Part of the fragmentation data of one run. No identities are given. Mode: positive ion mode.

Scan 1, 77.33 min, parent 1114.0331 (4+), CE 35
mz <- c(1993.9552, 1723.3884, 1610.7072, 1502.7231, 1439.6884, 1429.3616, 1411.0421, 1391.2423, 1380.0709, 1324.2651, 1095.7074, 1079.6250, 984.1273, 979.2947, 950.9497, 933.2375, 905.9640, 802.2496)
intensity <- c(45, 41, 73, 45, 51, 44, 43, 72, 50, 100, 90, 98, 29, 97, 71, 78, 94, 24)

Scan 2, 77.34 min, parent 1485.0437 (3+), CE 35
mz <- c(1872.1874, 1871.4093, 1858.2751, 1828.9576, 1828.0344, 1754.1375, 1753.4291, 1697.8710, 1696.9657, 1695.8898, 1689.3008, 1647.0743, 1646.1820, 1611.3306, 1554.3374, 1461.6471, 1442.3468, 1441.0154, 1440.1898, 1429.5840, 1413.8589, 1396.2061, 1394.0005, 1391.7776, 1390.9159, 1384.7129, 1381.6019, 1315.9175, 1313.8232, 1296.5095, 1258.7046, 1161.0706, 1076.8438, 1061.3973, 947.4586, 928.1832)
intensity <- c(43, 9, 9, 7, 55, 80, 19, 6, 76, 7, 7, 49, 8, 17, 5, 6, 9, 10, 100, 43, 8, 7, 11, 13, 13, 11, 10, 15, 5, 4, 9, 4, 5, 10, 10, 7)

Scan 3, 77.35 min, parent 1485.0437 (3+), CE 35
mz <- c(1975.3396, 1920.7098, 1872.4034, 1871.7970, 1870.9690, 1861.6923, 1828.6931, 1827.4637, 1754.4232, 1753.3125, 1752.0582, 1696.0824, 1646.4954, 1610.9556, 1595.5021, 1594.5726, 1553.9849, 1552.9938, 1526.7352, 1440.5179, 1439.8496, 1434.1871, 1430.9049, 1429.8485, 1428.7555, 1422.0741, 1420.8066, 1392.1792, 1390.7622, 1373.7358, 1347.8252, 1341.5325, 1244.9844, 1171.9578, 1164.3416, 947.2864)
intensity <- c(6, 22, 9, 20, 12, 8, 12, 71, 25, 90, 8, 12, 26, 23, 7, 22, 14, 12, 8, 89, 100, 15, 9, 55, 17, 15, 8, 9, 38, 7, 11, 7, 9, 10, 7, 9)

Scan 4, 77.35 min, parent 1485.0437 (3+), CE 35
mz <- c(1873.1237, 1872.1591, 1871.2294, 1828.3422, 1754.2960, 1745.5607, 1697.7408, 1697.0150, 1688.4680, 1648.3348, 1647.6315, 1646.7051, 1611.3119, 1595.7114, 1554.4731, 1553.6827, 1467.6770, 1446.0789, 1442.9741, 1441.8346, 1440.7449, 1434.6390, 1431.6559, 1430.7004, 1429.9613, 1425.1685, 1391.9396, 1391.2612, 1384.7858, 1381.9148, 1373.0874, 1343.2760, 1342.0020, 1332.7695, 1326.6989, 1312.1792)
intensity <- c(9, 30, 5, 26, 55, 6, 12, 26, 6, 4, 11, 8, 15, 8, 26, 5, 4, 6, 6, 4, 100, 5, 8, 22, 27, 5, 14, 50, 5, 21, 15, 5, 11, 8, 5, 4)

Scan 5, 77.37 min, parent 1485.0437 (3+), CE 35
mz <- c(1987.3910, 1936.6327, 1872.1771, 1847.3435, 1837.9156, 1826.9603, 1753.4734, 1752.7251, 1708.7247, 1696.9620, 1653.9119, 1646.1556, 1594.5121, 1573.5145, 1553.1437, 1445.9561, 1439.9020, 1429.4132, 1416.9844, 1392.3193, 1390.7965, 1389.7117, 1384.3334, 1381.1091, 1373.2482, 1341.8530, 1314.8776, 1312.2942, 1299.9374, 1289.4233, 1168.2795, 1160.2119, 1009.6713, 978.4539, 945.8318, 813.7418)
intensity <- c(7, 8, 8, 16, 13, 100, 48, 43, 15, 65, 7, 45, 15, 14, 35, 15, 94, 92, 19, 10, 80, 22, 11, 56, 28, 28, 7, 7, 11, 8, 6, 7, 14, 8, 18, 8)

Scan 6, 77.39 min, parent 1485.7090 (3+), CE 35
mz <- c(1921.1437, 1904.5808, 1872.2953, 1871.5007, 1870.8285, 1828.5321, 1827.6910, 1826.9020, 1754.1302, 1753.4243, 1698.2393, 1697.2990, 1696.4407, 1647.3616, 1646.3859, 1610.4364, 1609.4908, 1594.6849, 1470.6954, 1440.3448, 1439.7401, 1433.9918, 1429.3427, 1395.7450, 1393.9702, 1392.7780, 1390.6373, 1380.7002, 1313.0432, 1244.7732, 1201.6945, 1191.4805, 996.7147, 946.9459, 795.0796, 577.2120)
intensity <- c(12, 12, 13, 64, 11, 14, 51, 36, 25, 94, 15, 13, 41, 22, 33, 14, 11, 11, 8, 100, 66, 9, 31, 8, 8, 8, 41, 19, 16, 7, 20, 9, 8, 10, 14, 8)

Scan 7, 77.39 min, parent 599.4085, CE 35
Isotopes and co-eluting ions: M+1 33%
mz <- c(581.4951, 563.4648, 543.3524, 525.3752, 507.3200, 453.2977, 441.1570, 427.3571, 419.2808, 413.2905, 391.2770, 387.4219, 373.3373, 365.1652, 327.2189, 325.2523, 301.2265, 299.2390, 287.2142, 281.3445, 265.2470, 261.1737, 248.9958, 247.2444, 235.2565, 225.0008, 221.1018, 211.2271, 209.1354, 207.2598, 203.1894, 197.0780, 185.1171, 183.0830, 181.1813, 179.1101)
intensity <- c(45, 11, 8, 6, 41, 4, 6, 27, 16, 4, 48, 4, 7, 12, 6, 3, 6, 20, 6, 6, 3, 3, 4, 9, 5, 4, 100, 7, 8, 5, 10, 3, 6, 6, 4, 3)

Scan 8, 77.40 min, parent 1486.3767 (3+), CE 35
mz <- c(1930.2883, 1920.7802, 1872.3855, 1828.7834, 1828.1140, 1754.5267, 1753.7915, 1698.3346, 1697.5160, 1696.4945, 1688.7179, 1647.9694, 1647.3036, 1646.5713, 1611.3550, 1594.5909, 1442.5233, 1441.6699, 1440.8135, 1440.0663, 1437.6613, 1435.0238, 1430.8712, 1429.9508, 1392.4656, 1391.3440, 1385.7563, 1381.6058, 1375.9889, 1374.5566, 1373.9109, 1316.7542, 1313.8792, 1233.6243, 1144.1228, 646.8336)
intensity <- c(4, 5, 46, 37, 29, 56, 28, 14, 20, 10, 6, 7, 18, 18, 35, 5, 4, 14, 78, 29, 11, 7, 18, 11, 7, 100, 10, 7, 5, 5, 5, 7, 5, 5, 4, 5)

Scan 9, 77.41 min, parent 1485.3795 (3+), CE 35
mz <- c(1871.7708, 1827.6213, 1819.6603, 1756.0796, 1753.1115, 1750.3689, 1740.3680, 1697.0966, 1696.0226, 1646.9594, 1610.4408, 1609.6987, 1578.1047, 1552.9531, 1509.9080, 1503.2457, 1443.1064, 1441.9438, 1440.9594, 1440.2755, 1439.5056, 1433.2745, 1395.1116, 1390.5347, 1385.9037, 1371.7968, 1348.3147, 1341.5830, 1268.4675, 1233.5995, 1164.5894, 1159.4993, 950.0143, 812.5922, 794.2458, 710.1664)
intensity <- c(37, 33, 11, 5, 73, 7, 6, 11, 25, 10, 8, 25, 10, 11, 9, 16, 11, 5, 10, 17, 100, 5, 11, 65, 13, 7, 7, 5, 19, 7, 6, 10, 8, 7, 11, 9)

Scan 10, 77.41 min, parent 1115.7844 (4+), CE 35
mz <- c(1755.5803, 1710.7834, 1604.0045, 1597.2112, 1594.1359, 1578.2357, 1555.0197, 1441.7247, 1422.5266, 1397.0214, 1392.4651, 1391.1067, 1343.3857, 1342.6724, 1315.7415, 1252.3606, 1191.7871, 1138.4187, 1133.8260, 1132.5598, 1098.4667, 1086.0039, 1085.1523, 1077.3378, 1055.1130, 1044.4985, 1010.0668, 952.4036, 867.3689, 844.8430, 831.2898, 813.5737, 803.2449, 739.5430, 631.4775, 629.8264)
intensity <- c(100, 29, 76, 18, 21, 27, 26, 66, 56, 26, 57, 46, 22, 39, 66, 16, 37, 14, 18, 13, 26, 17, 14, 12, 38, 10, 38, 24, 24, 19, 11, 18, 9, 20, 22, 11)

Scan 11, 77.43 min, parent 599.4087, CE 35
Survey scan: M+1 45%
mz <- c(581.5002, 563.4097, 543.3065, 525.2475, 507.3307, 489.4564, 453.3470, 441.3684, 427.2454, 425.5195, 419.3754, 401.3768, 391.2774, 383.3173, 373.2812, 365.2201, 347.2035, 343.2498, 327.3193, 311.1725, 299.2731, 287.1708, 281.2847, 247.0590, 239.2113, 235.1950, 221.1449, 211.2170, 209.1318, 207.0791, 203.2196, 185.0624, 183.0384, 181.0542)
intensity <- c(56, 9, 6, 5, 46, 3, 4, 3, 24, 3, 13, 5, 41, 5, 8, 11, 3, 3, 5, 5, 16, 6, 4, 11, 3, 3, 100, 5, 4, 4, 16, 3, 3, 4)

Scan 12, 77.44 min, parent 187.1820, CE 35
mz <- c(145.0370, 116.9783, 89.0445, 71.0335)
intensity <- c(6, 100, 12, 5)

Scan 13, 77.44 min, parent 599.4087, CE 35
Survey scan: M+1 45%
mz <- c(582.3510, 564.3427, 544.3545, 526.2084, 520.4865, 508.3732, 507.3408, 442.3873, 428.3285, 427.4518, 426.3868, 420.3163, 419.3038, 392.2985, 391.2609, 390.3264, 374.3864, 373.2817, 366.2468, 365.3091, 300.0948, 299.1580, 288.3054, 287.1867, 276.2304, 247.0915, 235.2908, 222.1413, 221.1187, 212.1956, 208.9560, 204.1452, 203.1587, 185.0904, 183.0876, 181.2351)
intensity <- c(82, 16, 7, 9, 5, 38, 19, 6, 27, 9, 6, 11, 7, 47, 22, 6, 8, 5, 8, 12, 12, 18, 6, 9, 5, 18, 5, 54, 100, 6, 12, 7, 14, 9, 8, 6)

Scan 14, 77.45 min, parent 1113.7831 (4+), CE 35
mz <- c(1162.3224, 1081.5659, 799.8752, 789.1699)
intensity <- c(100, 28, 21, 14)

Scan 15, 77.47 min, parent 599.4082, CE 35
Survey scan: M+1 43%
mz <- c(583.2760, 582.3704, 564.4210, 544.3305, 526.0301, 508.4114, 507.6643, 506.7017, 442.3765, 428.2789, 427.3224, 420.3262, 419.3174, 402.3773, 392.2336, 391.3381, 390.4163, 374.2189, 373.4377, 365.3450, 315.1570, 300.2579, 299.1447, 287.2996, 281.1914, 263.2925, 248.2544, 247.0225, 223.1981, 222.1276, 221.1080, 209.1318, 207.1144, 204.2276, 203.1698, 183.1478)
intensity <- c(5, 42, 10, 6, 6, 33, 6, 8, 5, 19, 9, 13, 4, 7, 34, 22, 5, 4, 5, 5, 5, 6, 5, 8, 5, 4, 6, 4, 5, 47, 100, 11, 8, 5, 11, 6)

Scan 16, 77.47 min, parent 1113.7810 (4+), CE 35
mz <- c(1936.0851, 1079.9541, 1020.0708, 1015.5820, 949.1495, 912.4647, 718.6810)
intensity <- c(32, 100, 20, 28, 63, 52, 22)

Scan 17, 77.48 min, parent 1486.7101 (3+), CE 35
mz <- c(1993.8748, 1922.9685, 1921.5228, 1892.0281, 1873.0394, 1829.0233, 1827.8815, 1814.6541, 1794.8732, 1754.7880, 1709.5912, 1697.7863, 1648.3416, 1647.5917, 1636.3138, 1612.1603, 1611.3400, 1595.6576, 1576.7841, 1531.0878, 1441.0508, 1435.0057, 1430.8840, 1419.3492, 1391.7820, 1385.7134, 1385.0120, 1373.6309, 1342.1864, 1173.3888, 1061.5916, 1028.6667, 1009.4734, 948.0463, 514.9802)
intensity <- c(5, 7, 5, 4, 13, 11, 5, 5, 4, 47, 5, 24, 4, 6, 4, 5, 35, 4, 4, 3, 100, 7, 21, 5, 36, 9, 3, 12, 21, 6, 4, 3, 3, 3, 4)

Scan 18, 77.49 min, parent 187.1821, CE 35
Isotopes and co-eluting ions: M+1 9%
mz <- c(169.0349, 145.0093, 116.9504, 89.0775, 70.9937)
intensity <- c(4, 6, 100, 11, 5)

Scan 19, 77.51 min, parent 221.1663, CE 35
mz <- c(203.1275, 193.0987, 123.0142, 104.9367)
intensity <- c(3, 13, 100, 24)

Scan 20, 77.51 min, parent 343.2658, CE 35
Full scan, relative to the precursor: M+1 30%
mz <- c(325.2042, 307.2252)
intensity <- c(100, 4)

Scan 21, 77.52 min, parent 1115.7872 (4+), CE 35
mz <- c(1849.5065, 1829.9130, 1756.3396, 1755.3522, 1690.8450, 1682.7711, 1524.5203, 1505.5575, 1502.4150, 1442.0122, 1431.0845, 1392.0155, 1373.7170, 1344.9420, 1343.5001, 1337.9799, 1327.1970, 1317.2341, 1282.5754, 1236.1597, 1232.4482, 1214.6443, 1173.6343, 1093.0339, 1082.2780, 1081.5031, 1079.3228, 1077.6663, 1076.7340, 1075.2509, 1029.2212, 1017.9750, 999.3171, 813.5510, 769.4183, 733.1709)
intensity <- c(7, 6, 5, 14, 5, 6, 11, 15, 13, 54, 6, 34, 16, 7, 16, 28, 47, 15, 59, 21, 25, 16, 6, 24, 15, 100, 37, 19, 16, 10, 8, 8, 5, 9, 7, 8)

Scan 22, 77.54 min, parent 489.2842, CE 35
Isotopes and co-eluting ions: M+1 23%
mz <- c(471.3341, 453.2296, 325.2463, 307.2870, 289.2075, 269.1807, 251.2172, 233.2522, 221.0857, 215.2121, 165.1481, 147.0265)
intensity <- c(51, 4, 100, 8, 9, 5, 23, 12, 13, 19, 4, 22)

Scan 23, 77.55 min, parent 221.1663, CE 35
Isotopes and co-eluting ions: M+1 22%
mz <- c(192.9813, 122.9328, 104.9351)
intensity <- c(13, 100, 24)

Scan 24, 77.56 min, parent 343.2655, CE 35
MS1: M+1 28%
mz <- c(325.3498, 324.6899, 307.1748)
intensity <- c(100, 12, 4)

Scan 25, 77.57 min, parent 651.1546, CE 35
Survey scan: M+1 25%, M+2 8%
mz <- c(565.1359, 519.1274, 475.1713, 433.0750, 271.1395)
intensity <- c(5, 64, 3, 4, 100)

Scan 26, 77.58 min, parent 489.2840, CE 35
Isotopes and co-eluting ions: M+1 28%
mz <- c(471.3608, 325.1692, 307.2784, 289.2878, 269.0460, 251.1710, 233.1941, 221.1409, 215.2260, 165.0586, 147.0725)
intensity <- c(45, 100, 8, 11, 5, 20, 13, 14, 21, 3, 14)

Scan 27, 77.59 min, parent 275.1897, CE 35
mz <- c(257.1057, 162.9668, 145.0386)
intensity <- c(37, 71, 100)

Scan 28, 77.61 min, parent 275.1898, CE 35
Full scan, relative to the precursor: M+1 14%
mz <- c(257.1154, 162.9746, 144.9767)
intensity <- c(37, 69, 100)

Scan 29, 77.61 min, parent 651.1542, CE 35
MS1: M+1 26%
mz <- c(565.0495, 519.1820, 475.1375, 433.0493, 271.0269)
intensity <- c(4, 63, 3, 5, 100)

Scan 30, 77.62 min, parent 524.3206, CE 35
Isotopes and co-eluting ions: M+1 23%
mz <- c(509.2343, 507.1346, 506.1761, 496.3803, 489.4266, 478.3077, 475.0186, 466.7015, 464.9055, 451.1978, 450.4802, 446.1829, 439.2136, 431.2562, 407.4765, 403.4816, 394.0967, 393.0150, 380.9726, 380.3369, 374.9815, 342.2858, 331.2683, 311.1577, 295.1406, 283.0808, 266.0997, 263.0917, 242.2529, 241.1388, 235.0476, 223.9663, 213.8844, 192.0184, 181.9080, 175.1244)
intensity <- c(8, 84, 100, 20, 52, 21, 9, 19, 61, 16, 17, 13, 11, 12, 9, 22, 17, 20, 12, 41, 7, 15, 13, 8, 38, 14, 10, 15, 29, 63, 14, 12, 16, 11, 10, 9)

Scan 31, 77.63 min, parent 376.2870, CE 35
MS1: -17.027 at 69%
mz <- c(367.1190, 359.1607, 358.2022, 348.1795, 344.2648, 342.9980, 341.2160, 327.1784, 301.2287, 300.0048, 298.7955, 288.1659, 287.2630, 281.3511, 272.0746, 260.2049, 255.1498, 248.3133, 245.1546, 242.2420, 240.8092, 234.9678, 234.1135, 214.1690, 194.1401, 191.9501, 183.1992, 172.1670, 170.9719, 135.1628, 134.0196, 122.8980, 115.0089, 109.0509, 107.9804)
intensity <- c(19, 100, 92, 5, 7, 5, 26, 23, 12, 16, 4, 10, 19, 10, 10, 6, 23, 5, 12, 12, 5, 9, 11, 5, 5, 6, 11, 12, 10, 8, 12, 9, 9, 4, 11)

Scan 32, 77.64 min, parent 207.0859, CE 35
mz <- c(192.0752, 189.0019, 179.0437, 177.1330, 176.0463, 165.0834, 163.0522, 161.0997, 151.0615, 146.8886, 145.0464, 132.9551, 128.9421, 110.8825, 108.9180, 88.9764, 82.9123, 68.9122)
intensity <- c(3, 100, 9, 8, 10, 4, 5, 4, 81, 19, 29, 44, 29, 9, 3, 17, 3, 4)

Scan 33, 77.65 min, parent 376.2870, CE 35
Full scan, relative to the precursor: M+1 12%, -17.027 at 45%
mz <- c(367.0672, 362.6673, 361.0506, 359.2413, 358.2463, 349.3305, 346.1106, 344.8676, 341.3007, 335.1858, 333.3851, 331.2227, 329.8953, 313.2982, 303.1896, 297.0604, 287.1733, 281.2418, 267.1628, 255.3075, 252.8650, 248.1458, 232.0375, 208.7897, 205.1451, 199.0887, 190.0818, 178.0934, 169.1183, 163.1729, 153.1559, 148.1465, 141.0217, 134.9447, 122.8566, 108.9338)
intensity <- c(12, 17, 28, 100, 100, 6, 10, 17, 16, 10, 15, 16, 18, 29, 18, 7, 57, 9, 5, 48, 11, 8, 7, 11, 7, 17, 25, 8, 21, 8, 7, 15, 6, 10, 9, 5)

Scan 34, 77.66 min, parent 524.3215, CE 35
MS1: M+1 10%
mz <- c(509.3251, 507.3380, 506.2533, 489.5175, 482.5458, 480.3745, 466.9675, 466.2504, 464.2695, 463.2566, 462.3221, 461.0075, 453.3481, 452.4903, 448.2820, 430.6959, 410.2757, 408.1776, 382.4349, 373.9343, 351.1356, 347.1094, 343.2062, 328.1494, 324.2443, 317.1641, 309.9394, 295.2190, 288.0233, 283.3039, 279.0796, 269.2808, 252.2208, 249.1326, 242.1344, 184.9457)
intensity <- c(40, 95, 79, 46, 25, 21, 64, 100, 30, 40, 37, 28, 22, 40, 29, 22, 36, 44, 27, 22, 36, 25, 41, 43, 24, 20, 60, 37, 21, 25, 23, 63, 20, 43, 78, 35)

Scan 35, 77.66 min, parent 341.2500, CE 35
mz <- c(323.2161, 305.2290, 247.2552, 135.0496)
intensity <- c(100, 3, 7, 4)

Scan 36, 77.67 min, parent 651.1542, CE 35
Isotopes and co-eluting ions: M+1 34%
mz <- c(633.3533, 608.2166, 565.8257, 564.8058, 520.2093, 519.3035, 476.0427, 434.2514, 378.9703, 272.0873, 271.0370)
intensity <- c(3, 3, 6, 4, 65, 35, 5, 7, 5, 84, 100)

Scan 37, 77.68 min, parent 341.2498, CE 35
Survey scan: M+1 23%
mz <- c(323.1902, 305.3537, 247.2169, 147.0583, 135.0874)
intensity <- c(100, 4, 6, 3, 5)

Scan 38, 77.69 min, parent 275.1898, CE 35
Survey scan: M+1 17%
mz <- c(258.1416, 164.0373, 162.9707, 146.0384, 145.0122)
intensity <- c(67, 65, 51, 100, 80)

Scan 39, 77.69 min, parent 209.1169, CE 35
mz <- c(194.0135, 181.0189, 177.0223, 167.9846)
intensity <- c(100, 12, 7, 41)

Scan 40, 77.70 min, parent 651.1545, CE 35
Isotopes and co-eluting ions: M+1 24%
mz <- c(634.1463, 565.9131, 520.1868, 519.1393, 476.1197, 433.9916, 433.2837, 314.2786, 272.1333, 271.0701)
intensity <- c(3, 14, 98, 28, 6, 5, 7, 4, 100, 90)

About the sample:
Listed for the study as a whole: Petroselinum crispum, blank sample
Mass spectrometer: LTQ-FT (Thermo Fisher Scientific)
This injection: treatment: greenhouse grown, 15N labeled; cultivar: Paramount; tissue: shoot; organism: Petroselinum crispum
Data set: LC-MS analysis of parsley
